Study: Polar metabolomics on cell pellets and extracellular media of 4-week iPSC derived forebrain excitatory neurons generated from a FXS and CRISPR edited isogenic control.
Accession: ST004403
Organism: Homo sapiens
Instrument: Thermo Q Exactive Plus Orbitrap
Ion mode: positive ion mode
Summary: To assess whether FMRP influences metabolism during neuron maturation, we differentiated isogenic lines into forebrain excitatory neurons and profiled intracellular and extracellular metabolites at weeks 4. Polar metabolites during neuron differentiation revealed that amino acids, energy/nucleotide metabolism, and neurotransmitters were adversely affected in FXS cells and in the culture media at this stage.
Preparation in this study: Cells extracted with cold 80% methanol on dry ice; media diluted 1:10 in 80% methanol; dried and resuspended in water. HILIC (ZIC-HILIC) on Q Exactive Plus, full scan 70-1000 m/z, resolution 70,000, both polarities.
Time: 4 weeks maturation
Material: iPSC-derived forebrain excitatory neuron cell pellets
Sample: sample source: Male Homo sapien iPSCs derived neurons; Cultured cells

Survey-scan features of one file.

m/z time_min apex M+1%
102.055 5.72 5.2e5 -
472.176 5.72 3.8e5 -
130.050 5.72 1.9e5 -
241.154 5.72 1.8e5 -
482.196 5.72 1.7e5 -
372.319 5.72 1.6e5 -
155.069 5.72 1.2e5 -
189.067 5.72 1.2e5 -
543.150 5.72 1.1e5 -
105.074 5.72 9.6e4 -
172.170 5.72 7.7e4 -
283.070 5.75 6.2e5 -
132.081 5.75 5.8e5 15
164.092 5.75 5.8e5 -
170.060 5.75 3.1e5 -
109.064 5.75 2.9e5 -
298.154 5.75 2.3e5 -
206.094 5.75 2.1e5 -
136.022 5.75 1.9e5 -
158.068 5.75 1.6e5 -
109.102 5.75 1.5e5 -
142.123 5.75 1.4e5 -
151.058 5.75 1.2e5 -
141.102 5.75 1.2e5 -
137.071 5.75 1.2e5 -
409.186 5.75 1.0e5 -
142.065 5.75 8.3e4 -
416.185 5.75 7.5e4 -
140.126 5.75 7.1e4 -
108.056 5.75 7.1e4 -
231.134 5.75 6.1e4 -
249.061 5.77 6.0e5 -
189.087 5.77 3.0e5 -
227.079 5.77 2.7e5 -
91.030 5.77 1.6e5 -
243.053 5.77 1.6e5 -
211.069 5.77 1.2e5 -
194.022 5.77 1.2e5 -
117.057 5.77 8.3e4 -
132.077 5.77 8.1e4 -
178.098 5.77 5.9e4 -
426.206 5.79 2.5e5 26
105.045 5.79 1.4e5 -
150.103 5.79 1.3e5 -
162.113 5.79 1.0e5 -
155.107 5.79 6.8e4 -
497.091 5.79 6.4e4 -
120.066 5.79 5.9e4 -
192.024 5.82 1.3e5 -
157.076 5.82 9.3e4 -
163.108 5.82 8.6e4 -
835.216 5.82 8.5e4 -
245.101 5.82 8.2e4 -
105.111 5.82 6.8e4 -
96.056 5.82 6.3e4 -
433.204 5.82 4.5e4 -
518.072 5.84 1.8e5 -
169.076 5.84 1.5e5 -
857.198 5.84 1.1e5 -
121.040 5.84 1.1e5 -
207.101 5.84 8.8e4 -
148.043 5.84 6.6e4 -
673.163 5.84 5.1e4 -
85.040 5.84 4.6e4 -
96.064 5.84 4.5e4 -
195.088 5.84 4.0e4 -
129.066 5.87 1.9e5 -
143.154 5.87 1.1e5 -
455.185 5.87 1.1e5 -
540.054 5.87 7.8e4 -
147.076 5.87 7.3e4 -
156.991 5.87 6.3e4 -
133.076 5.87 6.0e4 -
128.090 5.87 5.6e4 -
159.100 5.87 4.6e4 -
227.139 5.87 4.0e4 -
271.143 5.87 3.7e4 -
462.076 5.89 4.9e5 19
126.066 5.89 3.5e5 -
496.090 5.89 2.3e5 -
416.373 5.89 1.7e5 32
258.108 5.89 1.2e5 -
651.182 5.89 1.2e5 -
456.068 5.89 1.1e5 -
879.177 5.89 8.2e4 -
629.200 5.89 8.0e4 -
161.082 5.89 5.5e4 -
133.080 5.89 4.9e4 -
115.042 5.91 2.2e5 -
247.084 5.91 8.7e4 -
289.053 5.91 5.1e4 -
138.055 5.94 4.5e5 -
244.093 5.94 2.8e5 -
428.276 5.94 1.6e5 -
134.118 5.94 1.3e5 -
204.087 5.94 9.4e4 -
477.163 5.94 7.6e4 -
161.096 5.94 7.3e4 -
201.160 5.94 5.2e4 -
284.961 5.94 5.0e4 -
